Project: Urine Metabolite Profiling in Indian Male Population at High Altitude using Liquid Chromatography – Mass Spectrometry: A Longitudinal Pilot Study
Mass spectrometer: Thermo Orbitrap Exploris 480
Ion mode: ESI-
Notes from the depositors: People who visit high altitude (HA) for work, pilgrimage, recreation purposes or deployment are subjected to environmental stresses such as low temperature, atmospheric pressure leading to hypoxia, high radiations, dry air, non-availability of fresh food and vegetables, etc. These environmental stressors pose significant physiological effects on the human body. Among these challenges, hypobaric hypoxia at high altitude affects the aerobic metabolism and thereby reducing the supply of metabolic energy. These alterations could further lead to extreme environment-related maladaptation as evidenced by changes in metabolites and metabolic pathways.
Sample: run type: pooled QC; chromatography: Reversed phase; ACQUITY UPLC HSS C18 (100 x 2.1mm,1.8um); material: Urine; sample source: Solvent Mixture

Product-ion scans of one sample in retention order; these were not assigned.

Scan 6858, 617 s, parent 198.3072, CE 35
m/z (Th)   intensity
=====================
162.839    999
160.842    383
163.839    22
161.842    11

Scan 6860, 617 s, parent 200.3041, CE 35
m/z (Th)   intensity
=====================
162.839    999
164.836    896
163.839    30
165.836    23

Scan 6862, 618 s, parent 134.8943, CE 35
m/z (Th)   intensity
=====================
134.894    999
99.925     9
75.008     7

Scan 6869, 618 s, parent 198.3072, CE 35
m/z (Th)   intensity
=====================
162.839    999
160.842    378
163.839    23

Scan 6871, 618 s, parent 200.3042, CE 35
m/z (Th)   intensity
=====================
162.839    999
164.836    935
163.839    22
165.836    21
65.085     12
81.082     12

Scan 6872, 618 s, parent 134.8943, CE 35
m/z (Th)   intensity
=====================
134.894    999
75.009     8
99.926     6

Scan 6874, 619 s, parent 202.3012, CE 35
m/z (Th)   intensity
=====================
164.836    999
166.833    296
123.045    124
79.957     17
165.835    15

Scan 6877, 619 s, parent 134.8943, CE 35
m/z (Th)   intensity
=====================
99.926     999
89.754     316
66.459     304
51.621     288
71.421     285
40.873     270
69.027     262
66.508     254

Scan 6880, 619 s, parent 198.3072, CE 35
m/z (Th)   intensity
=====================
162.839    999
160.842    364
163.839    23

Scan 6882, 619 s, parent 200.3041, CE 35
m/z (Th)   intensity
=====================
162.839    999
164.836    992
163.839    33
165.836    24
57.912     13

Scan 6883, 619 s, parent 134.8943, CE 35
m/z (Th)   intensity
=====================
134.894    999
75.008     8
99.926     7

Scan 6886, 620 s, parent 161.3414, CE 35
m/z (Th)   intensity
=====================
99.045     999
59.014     554
101.024    515
95.894     461
84.958     429
57.034     425
102.991    416
49.922     406
136.851    391

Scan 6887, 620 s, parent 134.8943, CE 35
m/z (Th)   intensity
=====================
99.926     999
93.046     501
93.034     372
125.132    299
96.100     265

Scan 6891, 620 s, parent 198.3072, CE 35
m/z (Th)   intensity
=====================
162.839    999
160.842    373
163.839    16

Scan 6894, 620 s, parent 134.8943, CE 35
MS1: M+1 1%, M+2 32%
m/z (Th)   intensity
=====================
134.894    999
75.009     17
99.926     5

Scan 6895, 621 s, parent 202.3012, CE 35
m/z (Th)   intensity
=====================
164.836    999
166.833    262
123.045    60
165.836    23
79.957     15

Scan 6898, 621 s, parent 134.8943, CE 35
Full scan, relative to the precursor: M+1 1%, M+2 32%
m/z (Th)   intensity
=====================
93.034     999
94.029     794
99.926     705
93.045     694
105.928    493
116.119    482
48.897     471
79.082     436

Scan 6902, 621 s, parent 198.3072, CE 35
m/z (Th)   intensity
=====================
162.839    999
160.842    376
163.839    24

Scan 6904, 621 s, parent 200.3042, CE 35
m/z (Th)   intensity
=====================
162.839    999
164.836    840
165.836    21
163.839    19
119.906    12
62.045     11

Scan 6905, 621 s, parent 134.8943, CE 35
m/z (Th)   intensity
=====================
134.894    999
75.009     20
99.926     5

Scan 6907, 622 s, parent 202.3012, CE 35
m/z (Th)   intensity
=====================
164.836    999
166.833    336
123.045    60
165.836    17
167.833    11

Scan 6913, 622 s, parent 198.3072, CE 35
m/z (Th)   intensity
=====================
162.839    999
160.842    373
163.839    17

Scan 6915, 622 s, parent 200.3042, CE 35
m/z (Th)   intensity
=====================
162.839    999
164.836    952
163.839    27
165.836    16
87.045     10

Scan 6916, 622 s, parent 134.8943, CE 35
m/z (Th)   intensity
=====================
134.894    999
75.009     28
99.925     6

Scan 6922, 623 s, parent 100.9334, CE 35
m/z (Th)   intensity
=====================
100.933    999
83.930     6

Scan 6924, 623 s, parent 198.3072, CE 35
m/z (Th)   intensity
=====================
162.839    999
160.842    369
163.839    23

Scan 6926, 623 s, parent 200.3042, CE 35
m/z (Th)   intensity
=====================
162.839    999
164.836    856
163.839    25
163.188    10

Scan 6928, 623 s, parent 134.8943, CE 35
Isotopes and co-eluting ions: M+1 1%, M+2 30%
m/z (Th)   intensity
=====================
134.894    999
75.009     27
99.925     9
63.006     6

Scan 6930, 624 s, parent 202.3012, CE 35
m/z (Th)   intensity
=====================
164.836    999
166.833    308
123.045    46
165.836    23
79.957     17
73.011     12

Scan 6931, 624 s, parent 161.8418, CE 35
m/z (Th)   intensity
=====================
119.907    999
118.992    428
125.873    230
127.870    178
120.045    174
159.023    168
66.900     123
